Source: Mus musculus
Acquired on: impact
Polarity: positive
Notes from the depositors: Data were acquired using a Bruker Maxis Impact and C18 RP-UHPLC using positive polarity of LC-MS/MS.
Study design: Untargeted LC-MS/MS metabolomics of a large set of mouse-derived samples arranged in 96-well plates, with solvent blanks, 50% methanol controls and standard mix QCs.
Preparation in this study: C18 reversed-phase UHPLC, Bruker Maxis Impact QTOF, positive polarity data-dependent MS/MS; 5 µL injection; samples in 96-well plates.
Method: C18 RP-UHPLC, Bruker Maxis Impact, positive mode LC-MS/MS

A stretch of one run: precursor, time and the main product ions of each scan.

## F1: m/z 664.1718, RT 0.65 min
136.0611 (7.7)
177.0324 (14.0)
184.0967 (6.0)
231.0427 (7.4)
232.0823 (4.5)
250.0919 (4.8)
259.1104 (8.4)
261.1254 (5.3)
288.0646 (4.7)
293.0979 (26.1)
306.0760 (4.6)
412.1470 (7.3)
437.1519 (73.4)
438.1545 (14.9)
439.1504 (6.4)
491.1620 (7.2)
503.1630 (5.7)
535.1284 (9.5)
548.1857 (6.9)
566.1954 (100.0)
567.1973 (27.3)
568.1941 (11.2)
589.1399 (4.6)
622.0304 (14.6)
664.1687 (22.9)

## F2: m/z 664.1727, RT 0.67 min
175.0543 (4.3)
177.0320 (13.6)
184.0963 (6.8)
231.0432 (7.7)
259.1108 (7.1)
261.1264 (4.4)
293.0985 (22.2)
306.0753 (4.9)
325.0991 (4.8)
335.0853 (6.9)
357.0876 (5.0)
359.1025 (4.9)
437.1525 (76.4)
438.1544 (19.7)
439.1545 (7.2)
491.1595 (9.1)
503.1576 (4.3)
535.1264 (14.0)
548.1849 (8.9)
566.1954 (100.0)
567.1963 (27.3)
568.1941 (15.2)
589.1386 (6.4)
622.0281 (9.2)
664.1713 (31.9)

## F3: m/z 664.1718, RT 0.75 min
177.0324 (12.4)
184.0964 (8.3)
231.0429 (8.8)
259.1103 (8.5)
261.1265 (6.0)
293.0989 (24.5)
294.1017 (4.0)
306.0750 (4.3)
325.1002 (4.0)
335.0842 (4.7)
437.1524 (76.3)
438.1554 (17.0)
439.1516 (7.9)
491.1620 (7.4)
503.1637 (5.8)
535.1294 (11.8)
548.1844 (8.2)
566.1953 (100.0)
567.1973 (27.3)
568.1935 (12.0)
589.1406 (5.1)
664.1718 (27.0)

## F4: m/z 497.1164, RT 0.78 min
130.0482 (8.6)
136.0612 (100.0)
137.0605 (6.7)
159.0561 (5.7)
177.0321 (12.1)
231.0432 (4.4)
261.1264 (8.2)
293.0985 (13.4)
335.0819 (4.4)
348.0692 (15.7)
428.0376 (7.9)
437.1507 (17.8)
438.1541 (5.7)

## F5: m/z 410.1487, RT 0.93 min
107.0486 (34.8)
108.0511 (5.6)
111.0407 (5.9)
125.0601 (8.5)
135.0426 (36.2)
136.0743 (4.8)
144.0839 (9.2)
146.0590 (16.8)
147.0644 (4.8)
153.0549 (30.3)
171.0653 (43.3)
172.0664 (8.2)
188.0700 (100.0)
189.0741 (11.9)
205.0966 (17.1)
231.0672 (63.4)
232.0688 (6.7)
249.1009 (5.4)
326.1066 (6.7)
374.1276 (10.8)
392.1393 (28.9)

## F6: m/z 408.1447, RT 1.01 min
116.0158 (6.1)
135.0438 (4.3)
144.0794 (6.5)
146.0607 (17.2)
153.0557 (7.0)
158.0627 (5.2)
162.0213 (13.0)
176.0741 (8.5)
188.0714 (100.0)
189.0735 (5.8)
205.0957 (14.6)
231.0678 (7.4)
244.0647 (4.5)

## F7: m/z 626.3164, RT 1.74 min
478.9911 (4.5)
541.0095 (12.7)
559.0185 (4.5)
622.0290 (4.8)
623.0316 (100.0)
624.0342 (29.2)

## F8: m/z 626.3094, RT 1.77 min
541.0106 (11.3)
559.0168 (4.6)
623.0316 (100.0)
624.0347 (24.0)

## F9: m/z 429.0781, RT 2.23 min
88.0200 (11.1)
130.0493 (100.0)
131.0511 (5.9)
136.0203 (4.6)
136.0677 (8.0)
146.0282 (4.7)
172.0607 (25.3)
191.0481 (24.3)
193.0493 (5.9)
194.0403 (10.2)
199.0363 (6.7)
212.0466 (4.9)
239.0559 (5.2)
259.0698 (6.4)
261.0327 (21.7)
267.0423 (10.3)
284.0950 (4.7)
307.0740 (5.7)
327.0529 (7.3)
338.0994 (7.3)
344.0721 (12.9)
372.0764 (10.2)
375.0607 (25.6)
390.0789 (5.4)

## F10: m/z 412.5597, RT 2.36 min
130.0457 (7.9)
136.0610 (100.0)
136.9299 (12.7)
137.0663 (10.6)
154.9377 (5.2)
172.9510 (5.4)
317.0571 (8.2)
335.0638 (13.9)
359.0685 (10.6)
360.0701 (5.5)
397.0225 (23.3)

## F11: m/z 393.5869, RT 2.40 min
136.0612 (100.0)
137.0627 (5.9)
172.0854 (8.0)
178.0716 (6.2)
216.0763 (4.9)
232.0826 (6.1)
243.0878 (18.6)
341.1229 (8.5)
359.1348 (11.5)

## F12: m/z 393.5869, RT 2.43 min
136.0608 (100.0)
137.0619 (5.2)
214.0734 (4.5)
216.0748 (7.1)
232.0835 (4.4)
243.0876 (22.7)
341.1239 (12.9)
342.1270 (4.1)
359.1371 (8.1)

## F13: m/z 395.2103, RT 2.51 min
98.9819 (5.4)
129.1034 (9.7)
136.0607 (100.0)
137.0654 (9.9)
178.0756 (6.8)
198.0638 (4.3)
198.1020 (6.6)
216.0764 (8.4)
226.1076 (4.8)
243.0874 (26.0)
244.0732 (4.6)
334.0964 (5.1)
341.1216 (10.7)
342.1302 (5.9)
350.1627 (4.5)
359.1276 (7.2)

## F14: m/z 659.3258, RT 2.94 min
70.0648 (4.7)
129.1020 (4.4)
133.0595 (6.6)
136.0755 (8.2)
213.0858 (12.5)
230.1128 (100.0)
231.1155 (11.1)
259.1032 (7.4)
388.1501 (6.3)
398.2039 (5.8)
459.1842 (9.5)
460.1875 (4.1)

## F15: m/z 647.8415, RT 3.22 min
114.0924 (11.7)
120.0811 (2.0)
129.1009 (2.6)
136.0718 (5.6)
142.0856 (6.9)
159.1131 (2.3)
173.1260 (3.0)
186.0822 (1.9)
189.1270 (1.9)
203.0656 (1.9)
211.1413 (2.0)
217.1351 (2.6)
230.1135 (2.1)
235.1102 (2.1)
245.1290 (2.3)
257.1118 (7.1)
284.1230 (2.4)
316.1553 (3.4)
326.1339 (4.6)
344.1474 (3.5)
418.2272 (1.8)
425.2028 (2.7)
432.2543 (1.8)
510.2617 (2.7)
519.7876 (15.9)
520.2853 (8.5)
520.7900 (1.9)
533.2870 (2.6)
539.7838 (1.9)
596.8269 (2.0)
619.8394 (2.1)
625.8306 (1.8)
626.3264 (1.8)
638.8325 (2.9)
639.3400 (2.6)
647.8418 (100.0)

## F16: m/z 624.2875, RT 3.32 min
540.0052 (10.6)
622.0281 (100.0)

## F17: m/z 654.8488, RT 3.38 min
86.0982 (4.9)
110.0696 (4.2)
114.0905 (16.4)
120.0825 (3.4)
129.1016 (5.6)
136.0743 (6.0)
142.0834 (15.2)
159.1134 (5.5)
173.1272 (3.8)
175.0689 (2.6)
203.1339 (3.0)
212.1354 (2.5)
256.1286 (2.8)
257.1145 (11.0)
284.1204 (3.0)
303.1488 (4.3)
316.1530 (4.2)
326.1357 (4.7)
344.1432 (7.0)
345.1473 (4.3)
425.2018 (3.0)
510.2631 (2.6)
526.7966 (17.6)
527.2963 (7.0)
576.2981 (4.4)
632.8420 (3.0)
633.3318 (2.6)
645.8384 (5.5)
653.3339 (18.7)
654.8502 (100.0)

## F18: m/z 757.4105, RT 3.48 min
185.0915 (17.7)
213.1606 (5.2)
243.1317 (4.7)
244.0921 (5.6)
256.1646 (20.9)
257.1682 (4.3)
262.1059 (8.1)
284.1598 (100.0)
285.1635 (14.9)
375.1865 (7.1)
383.2277 (64.6)
384.2336 (15.4)
496.3126 (13.7)
497.3155 (5.7)

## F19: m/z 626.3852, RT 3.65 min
297.1931 (4.6)
325.1856 (6.9)
438.2680 (4.1)
541.0068 (11.5)
622.0273 (4.8)
623.0312 (100.0)
624.0332 (29.4)

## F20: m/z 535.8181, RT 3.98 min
126.0216 (24.5)
148.0031 (100.0)
159.1156 (7.7)
161.1319 (6.6)
208.0641 (6.9)
319.2440 (8.3)
337.2516 (23.6)
355.2607 (11.2)
359.2323 (4.5)
395.2544 (6.7)
462.2668 (33.5)
463.2682 (12.9)
464.2679 (4.6)
480.2795 (22.2)
481.2819 (7.5)
484.2481 (18.9)
502.2612 (32.6)
503.2652 (6.6)
518.2247 (22.1)
520.2686 (15.7)

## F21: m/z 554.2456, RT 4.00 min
89.0590 (2.4)
124.0769 (1.7)
133.0851 (7.9)
148.0054 (1.6)
177.1109 (3.1)
221.1389 (1.6)
500.2137 (3.0)
518.2263 (10.9)
519.2314 (2.4)
536.2369 (32.9)
537.2399 (11.3)
538.2491 (2.9)
552.2421 (1.8)
554.2450 (100.0)

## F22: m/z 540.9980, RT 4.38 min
148.0044 (27.0)
395.2539 (6.0)
413.2661 (11.6)
484.2513 (16.9)
502.2364 (6.6)
502.2597 (8.6)
503.2578 (4.8)
520.2667 (17.9)
521.2645 (5.5)
524.2361 (5.2)
526.2600 (4.3)
538.2513 (100.0)
539.2518 (31.3)

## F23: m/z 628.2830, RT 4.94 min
538.2507 (100.0)
539.2545 (30.1)
540.2484 (9.8)
556.2617 (36.9)
557.2650 (7.2)
558.2633 (4.8)

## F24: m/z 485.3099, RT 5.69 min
323.3029 (21.4)
324.3099 (8.6)
483.2942 (9.8)
485.3080 (100.0)

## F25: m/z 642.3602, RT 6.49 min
122.0621 (6.2)
134.0611 (5.0)
140.0701 (6.6)
152.0725 (7.4)
170.0786 (5.4)
188.0911 (34.1)
220.0402 (6.6)
294.0746 (7.2)
339.2906 (100.0)
340.2931 (28.7)
345.2057 (5.1)
357.1931 (7.8)
375.2094 (10.0)
540.3084 (14.6)
541.3130 (4.2)
558.3177 (24.2)
559.3242 (11.2)

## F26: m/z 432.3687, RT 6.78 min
282.3160 (10.1)
396.3443 (12.8)
414.3586 (100.0)
415.3615 (26.9)
416.3661 (4.6)

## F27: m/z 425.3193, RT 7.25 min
303.1860 (3.2)
321.2108 (7.3)
337.2084 (6.0)
339.2182 (11.1)
355.2203 (6.3)
356.2173 (4.1)
357.2285 (7.8)
361.3603 (7.1)
373.2240 (5.2)
425.3198 (100.0)

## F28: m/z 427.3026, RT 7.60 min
207.0617 (1.6)
281.1352 (1.6)
311.2947 (27.0)
312.2979 (1.7)
339.2199 (3.1)
341.3063 (3.3)
355.2159 (2.3)
356.2145 (1.5)
357.2320 (3.2)
365.1941 (5.8)
366.1969 (2.3)
425.2125 (12.3)
425.2871 (36.5)
427.3019 (100.0)

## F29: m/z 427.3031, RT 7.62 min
311.2958 (79.0)
312.3010 (11.4)
339.2243 (6.8)
424.4338 (5.5)
425.2174 (5.3)
425.2859 (29.2)
427.3035 (100.0)

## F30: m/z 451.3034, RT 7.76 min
355.1999 (5.1)
379.2041 (5.9)
381.2106 (13.1)
385.2647 (10.1)
393.2089 (6.3)
395.2460 (5.1)
411.2186 (11.3)
412.2223 (5.1)
448.3850 (5.1)
449.3627 (4.8)
451.3023 (100.0)

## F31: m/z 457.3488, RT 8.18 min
455.3344 (100.0)
457.3470 (27.7)

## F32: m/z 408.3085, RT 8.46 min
81.0181 (17.2)
94.0251 (21.0)
108.0408 (11.7)
113.0065 (9.6)
122.0586 (5.8)
136.0726 (16.4)
138.0534 (4.5)
150.0892 (15.5)
152.0678 (6.5)
164.1039 (18.4)
178.1192 (36.6)
192.1383 (18.5)
206.1514 (22.4)
221.1744 (7.0)
236.1616 (14.4)
248.1614 (6.4)
250.1783 (100.0)
251.1808 (10.8)
266.1746 (11.1)

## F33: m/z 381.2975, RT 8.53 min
112.0283 (68.9)
223.0428 (23.1)
349.3177 (23.7)
359.2448 (42.9)
381.3016 (100.0)

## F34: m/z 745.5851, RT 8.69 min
97.0994 (10.1)
109.0998 (12.2)
111.1167 (9.8)
133.0869 (9.9)
241.0159 (10.8)
254.1460 (16.6)
255.1446 (12.4)
267.2687 (37.2)
268.2709 (16.7)
341.3031 (100.0)
342.3080 (25.1)
381.2973 (26.8)
382.3033 (63.2)
383.3046 (58.4)
384.3039 (19.5)
385.7776 (12.2)
386.2778 (8.9)
387.2740 (50.0)
387.7773 (20.3)
388.2764 (16.3)
388.7742 (14.8)
415.2357 (26.6)
430.2548 (16.2)
431.2478 (12.0)
433.2443 (61.5)
434.2487 (16.1)
435.2476 (24.5)
451.2567 (11.3)
489.2690 (38.5)
490.2759 (8.2)
491.2657 (9.8)
507.2839 (53.0)
508.2878 (11.1)
509.2761 (18.4)
742.4915 (9.6)
743.5222 (10.9)

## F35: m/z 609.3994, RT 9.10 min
223.0628 (8.2)
225.0518 (5.6)
267.0013 (6.9)
285.0069 (15.3)
299.0607 (8.9)
355.0703 (29.8)
356.0734 (20.9)
359.0262 (11.5)
371.0948 (6.5)
606.4108 (6.6)
607.4156 (22.8)
609.3966 (100.0)

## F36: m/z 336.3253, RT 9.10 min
95.0853 (4.3)
101.0237 (5.1)
127.0378 (100.0)
256.2645 (63.0)
257.2649 (6.1)
298.3100 (43.1)

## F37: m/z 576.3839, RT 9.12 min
403.2062 (4.9)
459.2625 (5.6)
537.3103 (20.1)
538.3097 (6.4)
573.3891 (3.1)
573.4351 (3.5)
574.4421 (4.8)
576.3840 (100.0)

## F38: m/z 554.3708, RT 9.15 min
550.6242 (2.0)
551.3293 (7.1)
551.4225 (3.7)
551.6306 (19.4)
552.3317 (6.9)
552.4414 (2.0)
552.6381 (5.6)
554.3715 (100.0)

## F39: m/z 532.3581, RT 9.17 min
493.3253 (4.7)
529.3827 (10.2)
530.4634 (4.7)
530.4919 (4.8)
532.3564 (100.0)

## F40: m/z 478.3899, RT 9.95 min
138.0554 (6.3)
152.0691 (4.4)
194.1178 (4.7)
376.3199 (11.4)
390.3388 (8.6)
432.3837 (100.0)
433.3865 (32.3)
434.3929 (5.7)
